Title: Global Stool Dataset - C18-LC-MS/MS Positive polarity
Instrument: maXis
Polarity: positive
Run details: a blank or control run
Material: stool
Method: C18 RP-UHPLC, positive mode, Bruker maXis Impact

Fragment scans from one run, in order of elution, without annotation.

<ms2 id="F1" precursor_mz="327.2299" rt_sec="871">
<mz>327.229 325.210 261.896 235.900 230.876 227.155 222.859 220.868 217.882 215.892 210.885 192.873 186.222 185.874 133.980 133.095 117.958 115.962</mz>
<rel_int>999 167 176 161 196 94 90 258 109 270 157 192 97 93 96 127 127 129</rel_int>
</ms2>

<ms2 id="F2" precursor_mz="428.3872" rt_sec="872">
<mz>428.385 382.234 343.212 315.192 297.090 294.935 291.128 247.132 246.179 210.111 205.093 198.063 195.059 191.896 177.995 158.961 153.820 144.989</mz>
<rel_int>999 104 173 206 108 141 123 113 117 113 117 102 137 108 123 182 104 121</rel_int>
</ms2>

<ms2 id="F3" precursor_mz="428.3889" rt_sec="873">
<mz>428.388 421.300 403.144 367.243 315.195 311.303 307.195 295.205 295.051 254.074 189.016 176.984 174.990 161.997 131.004 121.065 117.957 98.960</mz>
<rel_int>999 90 98 91 101 85 90 91 110 120 157 96 101 99 117 88 85 99</rel_int>
</ms2>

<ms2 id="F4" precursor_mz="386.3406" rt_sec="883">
<mz>386.342 384.277 371.313 370.321 345.878 344.226 341.191 317.085 313.150 309.895 296.326 287.176 287.149 244.168 217.836 169.008 116.954 109.104</mz>
<rel_int>999 65 128 65 69 80 65 79 63 67 60 67 79 105 72 60 89 69</rel_int>
</ms2>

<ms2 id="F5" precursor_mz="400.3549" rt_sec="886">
<mz>400.355 398.337 357.218 344.237 343.226 327.188 285.274 233.079 232.138 213.132 206.968 188.036 172.135 147.115 137.140 134.013 133.067 132.083</mz>
<rel_int>999 220 141 158 220 222 152 218 128 130 165 158 231 139 139 135 137 133</rel_int>
</ms2>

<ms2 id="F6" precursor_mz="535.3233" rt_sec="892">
<mz>535.324 453.789 444.818 435.377 381.805 363.791 354.813 336.804 305.140 252.884 251.864 245.859 223.137 172.988 172.865 170.051 140.044 99.082</mz>
<rel_int>999 128 127 130 173 330 128 209 142 125 153 123 121 132 148 121 127 121</rel_int>
</ms2>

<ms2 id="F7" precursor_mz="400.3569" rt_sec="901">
<mz>400.356 398.340 384.332 357.985 322.320 315.166 284.256 271.999 267.142 244.166 234.042 219.903 204.976 203.020 137.089 109.121 96.092 95.957</mz>
<rel_int>999 90 98 72 68 70 85 75 70 68 71 74 82 85 72 79 78 67</rel_int>
</ms2>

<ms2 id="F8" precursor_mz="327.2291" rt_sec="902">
<mz>327.230 325.213 251.915 243.882 240.872 238.878 236.890 235.898 233.901 220.872 217.885 216.887 203.892 192.870 186.220 158.967 117.957 115.961</mz>
<rel_int>999 183 96 154 101 150 87 109 84 83 151 77 89 151 96 131 90 68</rel_int>
</ms2>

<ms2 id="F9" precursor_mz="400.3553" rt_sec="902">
<mz>400.358 385.329 384.329 352.683 335.164 310.003 309.179 284.260 195.070 192.996 190.909 187.032 172.142 161.984 145.001 140.004 123.083 105.068</mz>
<rel_int>999 56 73 61 57 57 67 82 67 61 63 69 69 57 72 61 63 66</rel_int>
</ms2>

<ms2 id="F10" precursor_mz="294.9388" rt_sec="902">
<mz>249.962 231.951 229.994 229.955 211.948 200.035 179.074 159.969 158.988 156.996 133.977 121.950 119.956 118.967 117.961 116.970 115.964 98.957</mz>
<rel_int>83 123 86 113 167 80 109 93 92 99 179 83 96 94 494 89 999 87</rel_int>
</ms2>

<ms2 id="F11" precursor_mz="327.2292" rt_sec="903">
<mz>327.228 325.214 263.887 261.896 245.879 243.885 235.896 234.893 233.900 230.892 230.862 220.867 217.882 215.889 210.883 194.866 186.219 115.965</mz>
<rel_int>999 165 101 154 139 193 137 105 306 95 188 182 91 170 96 118 132 142</rel_int>
</ms2>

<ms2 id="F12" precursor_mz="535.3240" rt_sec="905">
<mz>535.324 489.816 453.791 426.807 381.801 379.802 363.784 322.127 318.790 276.945 229.799 219.067 215.218 186.874 185.009 175.017 158.962 133.058</mz>
<rel_int>999 136 100 118 146 105 97 120 251 105 95 97 99 99 100 108 133 110</rel_int>
</ms2>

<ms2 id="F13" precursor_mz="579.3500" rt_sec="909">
<mz>579.349 509.135 459.301 442.298 398.845 363.224 343.224 335.113 327.236 314.894 291.148 273.144 235.199 197.066 195.095 190.910 165.113 140.073</mz>
<rel_int>999 93 109 128 109 91 138 93 101 115 99 107 146 97 99 117 91 113</rel_int>
</ms2>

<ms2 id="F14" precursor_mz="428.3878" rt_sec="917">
<mz>428.390 389.238 361.204 290.955 255.054 243.084 217.962 197.111 190.904 189.008 185.015 158.965 157.987 155.023 142.024 141.989 121.100 99.047</mz>
<rel_int>999 74 67 68 76 82 67 84 85 66 126 71 74 67 67 64 68 76</rel_int>
</ms2>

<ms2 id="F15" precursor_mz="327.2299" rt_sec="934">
<mz>327.230 325.212 263.888 261.892 243.883 240.880 238.881 236.891 235.893 233.900 232.868 230.877 228.894 222.864 220.869 217.885 215.886 210.885</mz>
<rel_int>999 192 98 154 191 104 87 118 73 126 90 77 77 81 99 167 261 133</rel_int>
</ms2>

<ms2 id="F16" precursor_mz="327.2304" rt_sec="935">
<mz>327.229 325.217 261.896 243.892 238.882 235.897 234.901 230.891 222.870 220.864 215.891 210.884 194.867 192.871 186.226 116.971 115.966 98.962</mz>
<rel_int>999 222 82 134 134 169 85 78 88 197 175 174 89 126 122 90 163 98</rel_int>
</ms2>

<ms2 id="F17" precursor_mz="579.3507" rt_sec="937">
<mz>579.349 577.440 577.369 577.235 576.409 513.419 429.166 380.949 373.233 371.166 351.151 333.278 271.144 245.087 208.208 205.948 175.036 140.063</mz>
<rel_int>999 112 155 98 145 90 106 108 195 100 98 90 110 126 92 94 140 96</rel_int>
</ms2>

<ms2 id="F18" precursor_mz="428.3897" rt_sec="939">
<mz>428.387 381.291 344.231 330.949 297.117 245.105 203.020 201.026 195.032 194.000 190.898 187.009 183.038 172.116 162.985 158.965 157.019 126.894</mz>
<rel_int>999 100 96 109 109 93 93 105 122 104 136 180 102 116 104 107 122 93</rel_int>
</ms2>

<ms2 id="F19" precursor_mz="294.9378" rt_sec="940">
<mz>293.188 247.968 232.006 231.947 229.954 211.948 211.068 142.079 136.090 135.972 133.974 128.967 119.955 118.033 117.959 116.984 115.964 107.060</mz>
<rel_int>105 262 134 94 126 245 105 89 105 91 107 94 552 94 776 89 999 107</rel_int>
</ms2>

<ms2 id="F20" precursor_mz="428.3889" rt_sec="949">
<mz>428.389 412.356 389.265 338.246 316.190 315.197 294.191 291.131 278.080 240.136 219.035 205.019 201.026 198.055 191.000 189.002 158.956 118.968</mz>
<rel_int>999 145 72 72 72 84 90 85 81 73 72 78 74 72 82 86 81 94</rel_int>
</ms2>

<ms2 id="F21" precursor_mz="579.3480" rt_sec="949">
<mz>579.350 560.141 530.337 490.841 398.861 396.067 375.240 349.101 345.216 313.206 298.946 259.149 246.105 241.033 188.047 184.893 170.090 123.120</mz>
<rel_int>999 90 88 90 85 87 88 92 115 98 92 97 87 90 127 108 97 115</rel_int>
</ms2>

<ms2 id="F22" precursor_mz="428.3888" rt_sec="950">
<mz>428.390 426.265 382.724 340.102 338.129 318.115 311.299 261.166 261.108 261.069 226.056 217.077 211.022 201.024 190.124 158.965 156.984 107.085</mz>
<rel_int>999 104 105 99 99 105 109 104 104 102 115 114 120 198 104 213 104 99</rel_int>
</ms2>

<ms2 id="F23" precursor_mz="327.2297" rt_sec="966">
<mz>327.229 325.212 264.899 249.943 233.899 232.861 230.872 222.868 220.870 218.883 213.008 186.222 176.953 162.050 158.964 142.076 129.066 115.966</mz>
<rel_int>999 142 79 65 139 76 78 68 103 74 70 140 66 67 152 66 65 122</rel_int>
</ms2>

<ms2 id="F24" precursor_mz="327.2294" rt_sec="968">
<mz>327.229 325.208 269.232 254.191 251.101 242.136 237.170 230.892 229.904 225.131 215.887 186.222 168.097 158.968 134.128 128.967 115.964 90.979</mz>
<rel_int>999 260 60 60 58 62 61 58 60 63 75 129 72 169 59 65 111 76</rel_int>
</ms2>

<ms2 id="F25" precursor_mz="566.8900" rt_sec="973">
<mz>525.277 404.880 379.186 367.815 362.916 362.851 319.922 298.341 256.936 252.881 227.950 226.951 192.936 188.033 177.053 159.969 158.964 90.977</mz>
<rel_int>79 72 77 76 73 81 73 82 79 85 107 875 82 81 70 122 999 77</rel_int>
</ms2>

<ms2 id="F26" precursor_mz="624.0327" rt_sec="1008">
<mz>624.034 622.029 558.013 541.009 540.005 477.988 475.994 455.985 415.971 413.974 395.967 393.972 331.953 329.961 311.943 289.942</mz>
<rel_int>30 999 46 26 137 77 45 37 21 31 12 30 18 14 10 11</rel_int>
</ms2>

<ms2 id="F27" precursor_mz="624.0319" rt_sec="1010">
<mz>624.030 622.029 558.014 541.005 540.005 477.987 475.993 457.980 455.987 415.970 413.978 395.971 393.968 351.959 331.952 290.927 287.950 269.936</mz>
<rel_int>35 999 60 21 173 78 60 18 45 22 29 16 42 20 19 15 16 17</rel_int>
</ms2>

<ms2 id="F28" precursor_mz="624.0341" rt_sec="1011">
<mz>624.029 622.029 558.016 541.008 540.004 477.987 475.993 455.983 415.972 413.977 393.971 353.955 351.958 349.966 331.951 291.934 289.941 267.941</mz>
<rel_int>35 999 62 16 159 77 25 25 37 31 48 15 20 13 21 13 14 13</rel_int>
</ms2>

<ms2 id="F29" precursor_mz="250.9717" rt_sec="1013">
<mz>242.869 233.929 224.025 204.833 188.923 170.957 161.999 152.947 149.995 133.968 117.965 117.022 115.983 115.959 113.965 104.907 99.986 97.990</mz>
<rel_int>102 108 103 97 97 160 103 121 103 188 121 108 99 999 97 137 125 154</rel_int>
</ms2>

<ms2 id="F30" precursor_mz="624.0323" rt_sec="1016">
<mz>624.032 622.029 558.014 541.011 540.005 477.987 475.992 457.982 455.987 415.969 413.977 393.969 351.957 331.953 329.958 291.936 289.943 269.937</mz>
<rel_int>29 999 63 25 125 70 48 15 36 24 23 35 26 24 13 13 19 13</rel_int>
</ms2>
